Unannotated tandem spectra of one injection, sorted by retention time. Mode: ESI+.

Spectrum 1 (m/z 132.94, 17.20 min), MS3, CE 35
- 30-100%: 84.8397; 86.9543; 104.9214
- 10-30%: 60.8541
- 0-10%: 74.9960; 88.8558; 114.8838

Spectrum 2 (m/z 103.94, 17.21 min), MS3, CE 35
- 30-100%: 55.9497

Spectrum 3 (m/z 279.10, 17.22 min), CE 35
- 30-100%: 150.0244
- 10-30%: 133.0128; 262.1852
- 0-10%: 103.9836; 116.0324; 135.9586; 204.7679; 233.1030; 261.0839

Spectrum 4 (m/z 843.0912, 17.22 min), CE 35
- 30-100%: 264.9564; 371.9501; 678.1476; 710.9529; 712.2106; 725.0041; 807.2705; 821.1394; 825.1711
- 10-30%: 634.1699; 694.2321; 695.7875; 706.8538; 725.7440; 824.1470

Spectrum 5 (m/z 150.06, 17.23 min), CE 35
- 30-100%: 103.9691; 132.9365

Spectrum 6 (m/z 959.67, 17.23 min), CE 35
- 30-100%: 912.6540

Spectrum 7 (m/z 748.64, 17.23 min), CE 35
- 30-100%: 355.9052; 538.1368; 583.5842; 591.4865; 691.3130
- 10-30%: 419.1476

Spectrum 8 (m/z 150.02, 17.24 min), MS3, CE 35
- 30-100%: 132.9928
- 10-30%: 103.9588

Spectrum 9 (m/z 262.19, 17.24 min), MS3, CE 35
- 30-100%: 103.7047; 147.0668; 216.1291; 233.9777
- 10-30%: 121.1682; 129.8569
- 0-10%: 114.1168; 185.5535; 186.4271; 234.6088

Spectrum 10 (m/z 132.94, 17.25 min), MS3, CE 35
- 30-100%: 86.9354; 104.9141
- 10-30%: 60.8546; 74.9715; 84.8992
- 0-10%: 89.0609; 115.1124

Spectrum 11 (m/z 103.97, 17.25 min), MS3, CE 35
- 30-100%: 55.9364
- 0-10%: 60.9066

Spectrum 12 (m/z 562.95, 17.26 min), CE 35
- 30-100%: 340.7454; 521.1319
- 10-30%: 402.1166; 415.3782; 429.3099; 431.5222; 441.9360; 446.0933; 447.2487; 453.3938; 472.2039; 473.3579; 500.3558; 517.1336; 524.9659; 544.4988
- 0-10%: 244.0674; 341.4203; 352.1282; 359.2950; 425.3522; 434.3094; 444.1358; 459.2405; 490.1514; 491.7692

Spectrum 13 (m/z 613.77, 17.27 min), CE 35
- 30-100%: 392.0496; 414.3477; 417.1841; 449.0019; 457.1358; 467.0590; 482.1802; 483.3379; 484.0154; 487.4557; 492.9211; 494.1745; 496.1756; 507.0911; 513.3128; 540.3079; 554.0782; 568.8796; 577.6462
- 10-30%: 466.2529; 490.0712; 495.3643; 509.0867; 545.0651

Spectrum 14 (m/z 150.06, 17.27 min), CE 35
- 30-100%: 132.9258
- 10-30%: 103.9486

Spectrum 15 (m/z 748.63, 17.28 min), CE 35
- 30-100%: 616.9932; 632.9173; 690.7211; 701.9515; 730.2703
- 10-30%: 425.2793; 516.0688; 554.5384; 602.0522; 618.3089; 627.8918; 631.8191; 686.0834; 689.8011; 704.3078
- 0-10%: 682.1948; 712.4595

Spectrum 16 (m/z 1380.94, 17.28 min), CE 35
- 30-100%: 977.4462; 1351.2131
- 10-30%: 451.6783

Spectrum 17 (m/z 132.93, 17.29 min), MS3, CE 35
- 30-100%: 84.8819; 86.9385; 104.9185
- 10-30%: 60.8883; 74.8815
- 0-10%: 88.8936; 114.7819

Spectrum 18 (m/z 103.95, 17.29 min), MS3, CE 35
- 30-100%: 55.9264

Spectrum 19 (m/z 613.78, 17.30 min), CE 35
- 30-100%: 467.2576; 482.3604; 495.7481; 496.5092; 498.0117; 546.0738
- 10-30%: 522.8112; 554.1985

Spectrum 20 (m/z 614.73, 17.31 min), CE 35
- 30-100%: 428.0486; 482.5350; 496.1469; 539.9600; 556.0484; 568.3541; 597.3670
- 10-30%: 385.3990; 529.7873; 577.9698

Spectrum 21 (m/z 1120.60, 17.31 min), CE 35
- 30-100%: 1102.3010
- 10-30%: 401.3678; 925.0536
- 0-10%: 510.1210

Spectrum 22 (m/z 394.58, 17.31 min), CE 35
- 30-100%: 303.9861; 326.2560; 334.1974; 356.2169; 376.0082; 377.1947
- 10-30%: 347.2194

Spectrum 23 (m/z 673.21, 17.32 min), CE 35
- 30-100%: 533.1472; 654.6768
- 10-30%: 451.8060; 635.4235

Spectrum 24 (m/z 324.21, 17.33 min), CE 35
- 30-100%: 268.1336
- 0-10%: 212.1319; 224.9996

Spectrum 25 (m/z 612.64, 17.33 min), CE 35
- 30-100%: 387.1409; 426.5251; 444.0836; 460.7974; 470.2640; 480.1842; 491.2399; 495.1496; 497.1360; 502.3681; 508.5259; 514.9031; 526.8093; 548.2531; 559.1636; 567.1473; 576.1819; 577.2776; 594.0377
- 10-30%: 442.2138; 464.0236; 472.4809; 480.9984; 483.3624; 487.3683; 494.5015; 523.1330; 554.3067; 555.0122; 575.2108

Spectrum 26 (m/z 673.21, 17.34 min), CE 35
- 30-100%: 540.9670; 615.3810; 637.0904
- 10-30%: 522.2508; 527.3490; 553.7026; 555.2112; 556.1730; 557.8552; 582.2081; 583.3054; 604.9893; 637.9138

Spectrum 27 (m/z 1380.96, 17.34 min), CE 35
- 30-100%: 488.8000; 1048.1434; 1159.9905

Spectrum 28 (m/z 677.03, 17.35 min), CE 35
- 30-100%: 659.0267
- 10-30%: 244.2519; 510.2108; 536.1547; 537.1236; 544.0272; 589.9593; 617.1469; 631.4332; 640.0875; 640.9821; 660.1287
- 0-10%: 509.2725; 559.3710; 565.3630; 639.2417; 652.4860

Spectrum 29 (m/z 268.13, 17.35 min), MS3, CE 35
- 30-100%: 212.1320
- 0-10%: 166.3634; 252.3291

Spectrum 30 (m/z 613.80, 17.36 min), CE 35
- 30-100%: 457.3473; 480.8924; 495.1420; 495.8024; 497.1107; 508.1081
- 10-30%: 415.0057; 545.2187; 546.0445

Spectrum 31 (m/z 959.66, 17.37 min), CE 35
- 30-100%: 804.1961; 939.7786

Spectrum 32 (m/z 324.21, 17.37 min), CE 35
- 30-100%: 268.1490
- 0-10%: 212.1805; 225.0136

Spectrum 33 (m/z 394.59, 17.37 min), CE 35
- 30-100%: 276.1938; 303.9203; 376.1608; 377.3033
- 10-30%: 233.1260; 292.1292
- 0-10%: 277.9885; 305.2043

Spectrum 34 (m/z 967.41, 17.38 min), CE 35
- 30-100%: 557.8271; 805.6655

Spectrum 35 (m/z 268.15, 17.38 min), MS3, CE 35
- 30-100%: 212.1019
- 0-10%: 252.1431

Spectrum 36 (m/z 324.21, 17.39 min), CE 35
- 30-100%: 268.1650
- 0-10%: 212.1451; 225.0004; 306.9760

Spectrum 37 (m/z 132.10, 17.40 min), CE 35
- 30-100%: 85.9858

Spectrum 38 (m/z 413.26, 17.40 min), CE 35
- 30-100%: 301.2784
- 10-30%: 313.0874; 340.1067; 350.3951; 353.2838; 357.4329; 369.4001; 396.3895
- 0-10%: 189.0512; 281.8979; 298.1789; 344.3763; 354.2818; 355.2105; 381.2307

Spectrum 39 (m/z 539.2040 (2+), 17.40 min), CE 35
- 30-100%: 317.9897; 511.7913; 521.1724
- 10-30%: 228.1322; 422.1022; 449.3795; 450.1443; 463.9155; 503.8196; 841.0088
- 0-10%: 186.0327; 215.0524

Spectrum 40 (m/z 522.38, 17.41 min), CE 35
- 30-100%: 377.2783; 390.9128; 405.0995; 406.8149; 464.9100
- 10-30%: 374.1696; 376.2214; 411.8122; 433.3106; 439.4084; 464.2292

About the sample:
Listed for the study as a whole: food metagenome, blank sample
MS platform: LTQ-FT (Thermo Fisher Scientific)
Run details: organism: food metagenome; food: Cheese (Parmesan)
Title: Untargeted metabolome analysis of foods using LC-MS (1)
